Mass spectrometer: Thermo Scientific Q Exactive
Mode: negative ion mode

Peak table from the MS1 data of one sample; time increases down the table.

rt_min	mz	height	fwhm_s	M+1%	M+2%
6.20	221.053	3.6e4	16	-	-
6.23	943.346	7.9e4	46	-	-
6.23	728.671	5.0e4	20	-	-
6.23	162.020	3.9e4	13	-	-
6.23	535.656	3.9e4	10	-	-
6.25	820.338	5.6e4	9	-	-
6.25	424.992	5.4e4	23	-	-
6.25	463.488	5.3e4	13	-	-
6.25	643.661	5.1e4	32	-	-
6.25	623.331	4.9e4	29	-	-
6.25	121.053	4.8e4	23	-	-
6.25	890.010	4.8e4	19	-	-
6.28	329.477	5.2e4	7	-	-
6.28	837.674	4.8e4	10	-	-
6.28	136.040	3.8e4	17	-	-
6.30	108.046	1.4e5	43	-	-
6.30	227.087	8.3e4	20	-	-
6.30	205.039	5.7e4	36	-	-
6.30	391.653	5.2e4	26	-	-
6.30	198.970	3.9e4	38	-	-
6.32	818.341	4.7e4	13	-	-
6.35	122.061	4.2e5	44	-	-
6.35	137.024	3.9e4	30	-	-
6.37	942.683	5.3e4	14	-	-
6.37	161.047	5.1e4	24	-	-
6.37	918.507	4.9e4	7	-	-
6.37	500.655	4.8e4	9	-	-
6.40	205.047	1.7e5	46	-	-
6.40	943.513	7.7e4	9	-	-
6.42	143.028	6.5e4	7	-	-
6.42	149.997	4.0e4	20	-	-
6.44	243.082	1.3e5	69	-	-
6.44	167.997	9.7e4	37	-	-
6.44	657.336	6.2e4	43	-	-
6.44	323.011	5.5e4	37	-	-
6.44	929.672	5.3e4	11	-	-
6.44	676.001	4.5e4	19	-	-
6.47	786.335	9.2e4	48	-	-
6.47	221.042	8.1e4	43	-	-
6.49	183.061	2.7e5	52	-	-
6.49	193.893	5.0e4	90	-	-
6.49	494.484	5.0e4	10	-	-
6.49	159.066	4.7e4	10	-	-
6.49	122.025	4.4e4	9	-	-
6.49	661.995	4.2e4	20	-	-
6.49	732.998	4.0e4	7	-	-
6.49	919.007	3.8e4	11	-	-
6.51	465.652	5.7e4	17	-	-
6.51	917.010	5.2e4	9	-	-
6.51	389.291	5.1e4	24	-	-
6.51	395.275	3.8e4	21	-	-
6.54	497.992	4.9e4	19	-	-
6.56	928.341	7.4e4	83	-	-
6.56	948.007	5.7e4	20	-	-
6.56	702.503	5.0e4	71	-	-
6.56	269.212	3.9e4	26	-	-
6.59	392.985	8.4e4	30	-	-
6.59	168.137	7.9e4	23	-	-
6.59	141.030	7.5e4	24	-	-
6.59	70.965	7.4e4	16	-	-
6.59	919.507	6.0e4	17	-	-
6.59	566.999	5.8e4	41	-	-
6.59	749.002	5.0e4	33	-	-
6.59	535.657	3.7e4	13	-	-
6.61	215.071	7.6e4	21	-	-
6.61	819.007	7.4e4	27	-	-
6.61	620.003	6.7e4	66	-	-
6.61	167.054	6.1e4	40	-	-
6.61	187.039	5.8e4	54	-	-
6.61	89.043	5.2e4	39	-	-
6.63	137.083	1.1e5	21	-	-
6.63	393.278	1.1e5	111	-	-
6.63	781.675	9.7e4	59	-	-
6.63	600.490	8.1e4	59	-	-
6.63	623.331	7.6e4	34	-	-
6.63	499.323	7.0e4	63	-	-
6.63	624.662	6.5e4	14	-	-
6.63	890.011	6.5e4	17	-	-
6.63	768.667	6.4e4	66	-	-
6.63	929.007	6.1e4	9	-	-
6.63	627.991	4.5e4	6	-	-
6.63	143.071	4.3e4	29	-	-
6.63	733.997	4.0e4	7	-	-
6.63	905.259	3.9e4	19	-	-
6.66	165.078	2.9e5	21	-	-
6.66	293.176	1.3e5	46	-	-
6.66	74.024	1.1e5	44	-	-
6.66	945.510	6.1e4	20	-	-
6.66	218.934	5.9e4	44	-	-
6.66	639.002	5.1e4	11	-	-
6.66	674.337	4.4e4	11	-	-
6.66	171.004	3.6e4	9	-	-
6.68	94.005	4.3e4	9	-	-
6.71	946.675	3.9e4	10	-	-
6.71	817.675	3.7e4	6	-	-
6.73	766.004	1.4e5	37	-	-
6.73	251.115	5.6e4	14	-	-
6.73	219.141	5.5e4	43	-	-
6.73	163.040	4.5e4	14	-	-
6.75	891.508	4.7e4	11	-	-
6.75	367.244	4.1e4	17	-	-
6.78	365.247	9.8e4	83	-	-
6.78	764.007	7.3e4	29	-	-
6.80	640.999	1.8e5	44	-	-
6.80	642.330	1.5e5	37	-	-
6.80	496.328	1.4e5	44	-	-
6.80	981.344	9.7e4	9	-	-
6.80	729.337	9.4e4	20	-	-
6.80	841.335	8.7e4	33	-	-
6.80	589.992	6.9e4	23	-	-
6.80	540.497	6.7e4	63	-	-
6.80	947.008	5.8e4	43	-	-
6.80	276.932	4.3e4	11	-	-
6.82	552.660	3.1e5	39	-	-
6.82	834.678	1.2e5	20	-	-
6.82	70.927	8.2e4	17	-	-
6.82	142.919	8.0e4	17	-	-
6.82	607.660	7.3e4	41	-	-
6.82	917.510	6.8e4	21	-	-
6.82	890.508	5.1e4	23	-	-
6.82	876.668	3.9e4	10	-	-
6.85	677.666	1.1e5	17	-	-
6.85	461.658	1.0e5	39	-	-
6.85	180.947	5.1e4	82	-	-
6.87	427.654	2.7e5	36	-	-
6.87	606.994	1.1e5	27	-	-
6.87	820.338	5.7e4	20	-	-
6.90	551.994	2.7e5	54	-	-
6.90	553.991	2.0e5	23	-	-
6.90	481.989	1.7e5	20	-	-
6.90	554.657	1.4e5	34	-	-
6.90	676.334	1.2e5	36	-	-
6.90	588.661	1.0e5	34	-	-
6.90	149.024	9.2e4	101	-	-
6.90	836.508	9.1e4	46	-	-
6.90	799.343	8.9e4	18	-	-
6.90	243.028	6.3e4	13	-	-
6.90	733.997	5.8e4	11	-	-
6.92	241.031	1.5e5	16	-	-
6.92	606.329	1.2e5	21	-	-
6.92	147.066	9.7e4	67	-	-
6.92	586.663	8.8e4	44	-	-
6.94	693.337	4.0e5	50	15	-
6.94	445.322	3.1e5	49	-	-
6.94	516.658	2.9e5	33	100	-
6.94	428.985	2.3e5	37	-	-
6.94	481.323	2.1e5	29	-	-
6.94	622.000	1.9e5	23	-	-
6.94	641.665	1.7e5	33	-	-
6.94	658.666	1.6e5	36	-	-
6.94	872.010	1.4e5	24	-	-
6.94	479.326	1.4e5	23	-	-
6.94	764.673	1.3e5	20	-	-
6.94	675.003	1.1e5	18	-	-
6.94	519.321	9.9e4	26	-	-
6.94	657.335	9.4e4	29	-	-
6.94	390.988	8.9e4	9	-	-
6.94	252.055	8.1e4	7	-	-
6.94	699.328	7.3e4	16	-	-
6.94	927.676	7.2e4	83	-	-
6.94	691.340	6.8e4	31	-	-
6.94	201.967	6.6e4	88	-	-
6.94	358.462	6.5e4	14	-	-
6.94	489.990	4.4e4	9	-	-
6.97	543.493	2.2e5	72	-	-
6.97	783.672	2.0e5	41	-	-
6.97	406.991	2.0e5	51	-	-
6.97	409.321	1.9e5	30	-	-
6.97	463.655	1.8e5	21	-	-
6.97	785.669	1.8e5	23	-	-
6.97	425.657	1.6e5	24	-	-
6.97	408.655	1.6e5	17	-	-
6.97	604.998	1.6e5	7	-	-
6.97	447.319	1.6e5	23	-	-
6.97	625.994	1.6e5	70	63	-
6.97	459.994	1.5e5	72	-	-
6.97	782.341	1.5e5	53	-	-
6.97	571.992	1.4e5	14	-	-
6.97	464.321	1.4e5	51	-	-
6.97	730.669	1.4e5	23	75	-
6.97	874.007	1.3e5	44	-	-
6.97	874.673	1.3e5	11	-	-
6.97	482.655	1.3e5	27	-	-
6.97	661.329	1.2e5	30	-	-
6.97	545.490	1.2e5	13	-	-
6.97	942.016	1.2e5	20	-	-
6.97	891.007	1.1e5	13	-	-
6.97	433.492	1.1e5	37	-	-
6.97	572.991	1.1e5	23	-	-
6.97	192.067	1.0e5	20	-	-
6.97	430.317	9.9e4	17	-	-
6.97	980.679	8.4e4	36	-	-
6.97	356.483	8.1e4	40	-	-
6.97	728.006	6.9e4	11	-	-
6.99	110.917	4.0e5	41	-	-
6.99	352.989	3.2e5	69	-	-
6.99	542.494	2.4e5	21	-	-
6.99	446.653	2.3e5	33	-	-
6.99	277.478	2.3e5	30	-	-
6.99	326.488	2.0e5	72	-	-
